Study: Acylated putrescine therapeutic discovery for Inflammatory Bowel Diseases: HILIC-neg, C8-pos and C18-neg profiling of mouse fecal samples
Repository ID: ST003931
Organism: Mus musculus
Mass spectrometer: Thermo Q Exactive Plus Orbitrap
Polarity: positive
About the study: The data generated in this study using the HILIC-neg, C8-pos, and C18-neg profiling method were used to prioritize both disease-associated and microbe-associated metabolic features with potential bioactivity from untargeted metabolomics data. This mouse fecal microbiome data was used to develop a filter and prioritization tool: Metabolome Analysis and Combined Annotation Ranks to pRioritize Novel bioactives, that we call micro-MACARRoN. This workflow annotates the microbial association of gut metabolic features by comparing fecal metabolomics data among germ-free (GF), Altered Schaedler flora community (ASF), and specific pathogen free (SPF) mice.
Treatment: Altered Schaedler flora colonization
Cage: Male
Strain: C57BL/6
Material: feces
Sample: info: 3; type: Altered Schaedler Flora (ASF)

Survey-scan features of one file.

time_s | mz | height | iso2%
340 | 315.289 | 5.4e5 | -
340 | 450.393 | 4.0e5 | -
340 | 243.195 | 3.3e5 | -
340 | 497.278 | 2.4e5 | -
340 | 592.407 | 2.3e5 | -
340 | 259.190 | 2.1e5 | -
340 | 444.379 | 1.2e6 | -
340 | 334.331 | 9.6e5 | -
340 | 377.268 | 7.8e5 | -
340 | 353.245 | 4.1e5 | -
340 | 238.067 | 3.2e5 | -
340 | 431.169 | 3.0e5 | -
340 | 332.315 | 2.3e5 | -
340 | 348.346 | 2.2e5 | -
340 | 250.177 | 5.4e5 | -
340 | 542.389 | 3.8e5 | -
340 | 513.373 | 2.1e5 | -
341 | 498.380 | 5.0e5 | -
341 | 669.613 | 3.3e5 | -
341 | 343.331 | 2.2e5 | -
341 | 424.282 | 5.4e5 | -
341 | 622.574 | 4.5e5 | -
341 | 557.064 | 3.4e5 | -
341 | 552.369 | 3.0e5 | -
341 | 362.303 | 2.9e5 | -
341 | 592.072 | 2.4e5 | -
341 | 527.714 | 3.8e5 | -
341 | 566.348 | 3.5e5 | -
341 | 456.441 | 3.2e5 | -
341 | 761.042 | 2.9e5 | -
341 | 513.039 | 2.9e5 | -
341 | 782.553 | 2.7e5 | -
341 | 804.566 | 2.0e5 | -
342 | 636.553 | 5.5e5 | 11
342 | 322.250 | 5.2e5 | 9
342 | 571.740 | 2.2e5 | -
342 | 542.724 | 3.2e5 | -
342 | 406.329 | 1.2e6 | -
343 | 760.540 | 2.8e5 | -
343 | 288.921 | 2.4e5 | -
343 | 498.363 | 2.4e5 | -
343 | 483.380 | 4.9e5 | -
343 | 715.499 | 4.0e5 | -
343 | 606.748 | 2.2e5 | -
343 | 356.292 | 2.0e5 | -
344 | 449.153 | 2.5e5 | -
344 | 296.219 | 5.6e5 | -
344 | 455.334 | 2.3e5 | -
344 | 664.584 | 8.6e5 | 12
344 | 435.346 | 3.6e5 | -
344 | 738.528 | 2.9e5 | -
345 | 636.478 | 2.6e5 | -
345 | 538.386 | 9.2e5 | -
345 | 425.304 | 6.7e5 | -
345 | 569.477 | 6.1e5 | 11
345 | 591.458 | 2.9e5 | -
345 | 716.512 | 2.5e5 | -
346 | 581.756 | 2.1e5 | -
346 | 334.310 | 5.2e5 | -
346 | 351.227 | 5.2e5 | -
346 | 324.289 | 4.3e5 | -
346 | 539.390 | 3.0e5 | -
346 | 694.501 | 2.7e5 | -
346 | 717.613 | 2.0e5 | -
347 | 329.244 | 4.1e5 | -
347 | 395.214 | 3.3e5 | -
347 | 322.213 | 4.4e5 | -
347 | 379.262 | 3.6e5 | -
347 | 631.464 | 3.2e5 | -
347 | 693.434 | 2.4e5 | -
347 | 609.483 | 8.3e5 | 10
347 | 305.244 | 7.9e5 | -
347 | 496.339 | 2.1e5 | -
347 | 389.197 | 9.6e5 | -
347 | 353.236 | 5.6e5 | -
347 | 885.720 | 2.9e5 | -
348 | 381.231 | 1.0e6 | -
348 | 508.375 | 8.0e5 | -
348 | 374.306 | 7.1e5 | -
348 | 923.667 | 4.2e5 | -
348 | 929.684 | 3.9e5 | 22
348 | 380.246 | 3.6e5 | -
348 | 403.212 | 3.6e5 | -
348 | 363.285 | 3.0e5 | -
348 | 452.313 | 2.6e5 | -
348 | 421.308 | 1.2e6 | -
348 | 406.296 | 8.3e5 | -
348 | 367.215 | 6.1e5 | -
348 | 975.775 | 5.4e5 | -
348 | 430.331 | 8.6e5 | -
348 | 420.313 | 2.8e5 | -
348 | 339.220 | 2.7e5 | -
348 | 666.000 | 2.3e5 | -
348 | 711.573 | 1.1e6 | -
348 | 719.559 | 6.2e5 | -
348 | 300.289 | 5.3e5 | -
348 | 488.310 | 5.3e5 | -
348 | 961.772 | 3.9e5 | -
348 | 984.758 | 2.7e5 | -
348 | 591.423 | 2.4e5 | -
348 | 368.200 | 2.4e5 | -
348 | 499.286 | 2.4e5 | -
348 | 597.413 | 2.3e5 | -
348 | 423.267 | 2.2e5 | -
348 | 776.065 | 2.1e5 | -
349 | 782.665 | 7.8e5 | -
349 | 594.379 | 7.7e5 | -
349 | 685.534 | 7.6e5 | -
349 | 513.302 | 3.5e5 | -
349 | 611.754 | 3.1e5 | -
349 | 582.402 | 2.6e5 | -
349 | 354.336 | 2.1e5 | -
349 | 779.616 | 6.1e5 | -
349 | 764.604 | 3.9e5 | -
349 | 654.331 | 2.4e5 | -
349 | 612.446 | 6.0e5 | -
349 | 510.391 | 5.9e5 | -
349 | 508.347 | 5.6e5 | -
349 | 460.414 | 5.5e5 | -
349 | 797.575 | 2.2e5 | -
349 | 381.329 | 5.3e5 | -
349 | 764.568 | 3.0e5 | -
350 | 468.344 | 1.0e6 | -
350 | 591.086 | 3.6e5 | -
350 | 385.310 | 1.1e6 | -
350 | 757.654 | 6.9e5 | -
350 | 562.406 | 3.6e5 | -
350 | 642.602 | 5.2e5 | -
350 | 447.345 | 5.0e5 | -
350 | 399.327 | 3.9e5 | -
351 | 1037.825 | 1.1e6 | -
351 | 457.282 | 1.2e6 | -
351 | 360.337 | 1.2e6 | -
351 | 384.305 | 7.6e5 | -
351 | 390.344 | 3.9e5 | -
351 | 576.746 | 3.8e5 | -
351 | 444.271 | 6.2e5 | -
351 | 392.364 | 4.8e5 | -
352 | 818.565 | 1.1e6 | -
352 | 768.576 | 9.7e5 | -
352 | 707.598 | 1.0e6 | -
352 | 763.564 | 8.9e5 | -
353 | 317.305 | 4.3e5 | -
353 | 376.302 | 8.7e5 | -
353 | 350.305 | 8.0e5 | -
354 | 392.364 | 4.7e5 | -
354 | 815.590 | 8.2e5 | -
354 | 332.287 | 6.9e5 | -
354 | 421.309 | 4.3e5 | -
354 | 314.277 | 3.4e5 | -
355 | 725.609 | 7.6e5 | -
355 | 561.736 | 6.1e5 | -
355 | 359.133 | 4.5e5 | -
355 | 742.520 | 3.5e5 | -
355 | 368.424 | 8.8e5 | -
355 | 782.665 | 4.7e5 | -
355 | 869.561 | 4.7e5 | -
355 | 741.515 | 4.5e5 | -
355 | 450.287 | 5.6e5 | -
356 | 665.498 | 4.9e5 | -
356 | 349.314 | 2.8e5 | -
356 | 420.348 | 2.7e5 | -
356 | 766.604 | 6.2e5 | -
356 | 755.654 | 4.7e5 | -
356 | 384.346 | 2.7e5 | -
356 | 406.296 | 3.8e5 | -
356 | 579.242 | 3.7e5 | -
356 | 525.270 | 3.4e5 | -
356 | 576.747 | 2.2e5 | -
356 | 390.370 | 2.1e5 | -
356 | 511.255 | 8.2e5 | -
356 | 508.347 | 7.3e5 | -
356 | 532.385 | 2.3e5 | -
356 | 243.214 | 2.2e5 | -
356 | 723.522 | 2.0e5 | -
357 | 363.253 | 5.2e5 | -
357 | 425.304 | 4.8e5 | -
357 | 408.297 | 3.8e5 | -
357 | 430.369 | 3.2e5 | -
357 | 513.302 | 5.4e5 | -
357 | 547.061 | 2.3e5 | -
357 | 601.438 | 3.0e5 | -
358 | 594.412 | 4.2e5 | -
358 | 616.426 | 3.5e5 | -
358 | 779.617 | 2.8e5 | -
358 | 764.604 | 2.4e5 | -
358 | 407.293 | 1.1e6 | -
358 | 711.574 | 7.4e5 | -
358 | 330.336 | 3.4e5 | -
358 | 586.428 | 3.3e5 | -
358 | 813.657 | 2.6e5 | -
358 | 571.752 | 2.3e5 | -
358 | 450.393 | 4.1e5 | -
359 | 432.359 | 2.8e5 | -
359 | 464.409 | 4.1e5 | -
359 | 455.349 | 9.7e5 | -
359 | 712.577 | 3.4e5 | -
359 | 625.110 | 2.6e5 | -
359 | 664.584 | 2.7e5 | -
360 | 625.445 | 2.3e5 | -
361 | 610.769 | 2.6e5 | -
361 | 351.289 | 2.6e5 | -
362 | 610.435 | 2.6e5 | -
362 | 465.441 | 2.1e5 | -
362 | 595.759 | 3.5e5 | -
363 | 771.574 | 7.7e5 | -
363 | 581.084 | 3.2e5 | -
363 | 449.337 | 7.6e5 | -
363 | 279.159 | 5.5e5 | -
363 | 429.240 | 4.4e5 | -
363 | 596.094 | 3.3e5 | -
363 | 626.348 | 2.1e5 | -
363 | 288.922 | 2.7e5 | -
364 | 581.418 | 3.4e5 | -
364 | 367.368 | 4.3e5 | -
364 | 408.308 | 9.0e5 | 6
364 | 425.304 | 5.1e5 | -
364 | 566.408 | 3.7e5 | -
364 | 626.463 | 3.0e5 | -
364 | 551.733 | 2.9e5 | -
364 | 319.299 | 2.0e5 | -
364 | 581.753 | 2.1e5 | -
365 | 552.402 | 1.0e6 | 6
366 | 552.068 | 2.7e5 | -
366 | 537.392 | 2.2e5 | -
367 | 537.058 | 2.6e5 | -
367 | 486.430 | 4.0e5 | -
367 | 511.283 | 6.2e5 | -
367 | 350.305 | 4.2e5 | -
367 | 570.400 | 2.6e5 | -
368 | 694.520 | 3.2e5 | -
368 | 620.452 | 2.4e5 | -
368 | 635.127 | 2.1e5 | -
368 | 388.342 | 4.3e5 | -
368 | 578.441 | 2.6e5 | -
369 | 393.297 | 6.9e5 | -
369 | 583.396 | 3.9e5 | -
369 | 606.110 | 2.1e5 | -
369 | 402.357 | 3.1e5 | -
370 | 446.375 | 8.2e5 | -
370 | 464.410 | 1.0e6 | 6
370 | 682.447 | 3.0e5 | -
370 | 605.777 | 2.2e5 | -
371 | 485.339 | 9.5e5 | 7
371 | 445.367 | 3.6e5 | -
371 | 324.326 | 3.2e5 | -
371 | 484.472 | 3.1e5 | -
371 | 644.457 | 2.3e5 | -
371 | 591.101 | 2.1e5 | -
372 | 373.331 | 4.3e5 | -
372 | 472.378 | 3.8e5 | -
372 | 395.313 | 1.1e6 | -
372 | 644.792 | 2.2e5 | -
373 | 441.336 | 4.8e5 | -
373 | 415.357 | 8.4e5 | -
373 | 437.339 | 5.2e5 | -
373 | 395.367 | 4.6e5 | -
373 | 629.782 | 2.5e5 | -
374 | 425.305 | 2.7e5 | -
374 | 615.106 | 2.9e5 | -
374 | 447.382 | 4.9e5 | -
375 | 252.045 | 2.2e5 | -
375 | 600.431 | 2.9e5 | -
376 | 585.756 | 3.0e5 | -
376 | 237.075 | 8.2e5 | 7
376 | 571.080 | 2.6e5 | -
376 | 417.372 | 7.5e5 | -
376 | 399.362 | 3.1e5 | -
376 | 669.150 | 2.3e5 | -
377 | 306.276 | 9.5e5 | -
377 | 439.354 | 6.7e5 | -
377 | 238.067 | 3.8e5 | -
377 | 434.399 | 2.5e5 | -
377 | 556.739 | 2.2e5 | -
377 | 383.246 | 5.3e5 | -
377 | 425.377 | 5.2e5 | -
377 | 571.415 | 2.4e5 | -
378 | 354.269 | 8.2e5 | -
378 | 355.252 | 4.5e5 | -
378 | 326.305 | 4.3e5 | -
378 | 309.278 | 4.2e5 | -
378 | 407.293 | 2.8e5 | -
378 | 405.228 | 2.7e5 | -
378 | 654.474 | 2.5e5 | -
378 | 329.242 | 1.2e6 | -
378 | 266.172 | 9.3e5 | -
378 | 391.213 | 8.5e5 | -
378 | 607.497 | 7.5e5 | 8
378 | 323.225 | 7.4e5 | 8
378 | 278.245 | 4.7e5 | -
378 | 256.227 | 3.7e5 | -
378 | 639.799 | 2.6e5 | -
378 | 432.383 | 2.5e5 | -
378 | 402.338 | 2.5e5 | -
378 | 556.405 | 2.4e5 | -
378 | 629.479 | 5.7e5 | 9
378 | 352.321 | 4.4e5 | -
378 | 369.231 | 3.5e5 | -
378 | 459.200 | 2.7e5 | -
378 | 697.466 | 2.3e5 | -
379 | 724.043 | 3.4e5 | -
379 | 444.382 | 5.0e5 | -
379 | 332.352 | 2.2e5 | -
380 | 723.541 | 4.2e5 | -
380 | 625.124 | 3.2e5 | -
380 | 640.133 | 2.7e5 | -
381 | 376.378 | 8.6e5 | -
381 | 711.647 | 5.3e5 | 16
381 | 343.320 | 4.7e5 | -
381 | 725.626 | 2.6e5 | -
381 | 610.782 | 2.1e5 | -
381 | 388.359 | 2.1e5 | -
381 | 383.292 | 5.3e5 | -
381 | 678.479 | 2.2e5 | -
382 | 580.400 | 8.8e5 | 12
382 | 383.367 | 1.2e6 | 5
382 | 610.448 | 2.2e5 | -
382 | 581.097 | 2.1e5 | -
382 | 465.370 | 3.3e5 | -
382 | 334.308 | 7.1e5 | -
382 | 632.394 | 2.5e5 | -
382 | 664.139 | 2.1e5 | -
383 | 595.772 | 2.5e5 | -
383 | 343.368 | 2.4e5 | -
383 | 649.129 | 2.5e5 | -
384 | 449.154 | 3.4e5 | -
384 | 415.357 | 3.4e5 | -
384 | 488.446 | 1.2e6 | 8
384 | 634.788 | 3.6e5 | -
385 | 634.453 | 2.8e5 | -
385 | 566.421 | 2.2e5 | -
385 | 619.778 | 2.7e5 | -
385 | 319.310 | 2.3e5 | -
386 | 585.431 | 3.3e5 | -
386 | 688.831 | 2.4e5 | -
387 | 613.386 | 4.7e5 | -
387 | 349.241 | 4.1e5 | -
387 | 810.494 | 3.8e5 | 15
387 | 417.229 | 3.2e5 | -
387 | 605.103 | 3.1e5 | -
387 | 355.258 | 2.3e5 | -
387 | 467.328 | 2.8e5 | -
387 | 605.437 | 2.6e5 | -
387 | 536.407 | 2.4e5 | -
388 | 590.427 | 3.6e5 | -
388 | 664.437 | 3.4e5 | -
388 | 474.430 | 2.7e5 | -
388 | 674.490 | 2.1e5 | -
388 | 934.746 | 6.3e5 | 22
388 | 576.087 | 2.9e5 | -
388 | 673.821 | 2.9e5 | -
389 | 788.688 | 9.6e5 | 17
389 | 724.604 | 5.9e5 | -
389 | 621.629 | 5.2e5 | -
389 | 659.481 | 3.8e5 | -
389 | 436.415 | 3.6e5 | -
389 | 690.600 | 3.4e5 | -
389 | 688.497 | 3.2e5 | -
389 | 538.423 | 2.9e5 | -
389 | 282.279 | 2.6e5 | -
389 | 575.752 | 2.5e5 | -
389 | 571.428 | 2.5e5 | -
389 | 576.421 | 2.2e5 | -
389 | 733.664 | 2.0e5 | -
389 | 378.295 | 2.0e5 | -
389 | 752.562 | 5.7e5 | -
389 | 644.470 | 4.6e5 | -
389 | 593.597 | 3.0e5 | -
389 | 797.089 | 2.9e5 | -
390 | 371.351 | 2.6e5 | -
390 | 393.333 | 8.5e5 | -
390 | 496.376 | 7.5e5 | -
390 | 377.300 | 5.4e5 | -
390 | 759.672 | 5.3e5 | 23
390 | 718.630 | 4.3e5 | -
390 | 355.367 | 3.5e5 | -
390 | 303.304 | 3.2e5 | -
390 | 766.706 | 3.1e5 | -
390 | 388.377 | 2.9e5 | -
390 | 411.430 | 2.6e5 | -
390 | 422.294 | 2.6e5 | -
390 | 659.815 | 2.5e5 | -
390 | 774.575 | 2.3e5 | -
390 | 383.399 | 2.3e5 | -
390 | 398.373 | 2.2e5 | -
390 | 522.395 | 2.0e5 | -
390 | 723.600 | 1.1e6 | -
390 | 446.399 | 8.6e5 | -
390 | 732.660 | 4.0e5 | -
390 | 437.446 | 2.5e5 | -
390 | 712.838 | 2.4e5 | -
390 | 629.794 | 4.2e5 | -
390 | 615.119 | 3.4e5 | -
390 | 507.719 | 2.8e5 | -
390 | 561.077 | 2.3e5 | -
391 | 427.357 | 4.6e5 | -
391 | 659.145 | 4.1e5 | -
391 | 645.138 | 2.7e5 | -
391 | 683.485 | 2.1e5 | -
391 | 630.463 | 2.2e5 | -
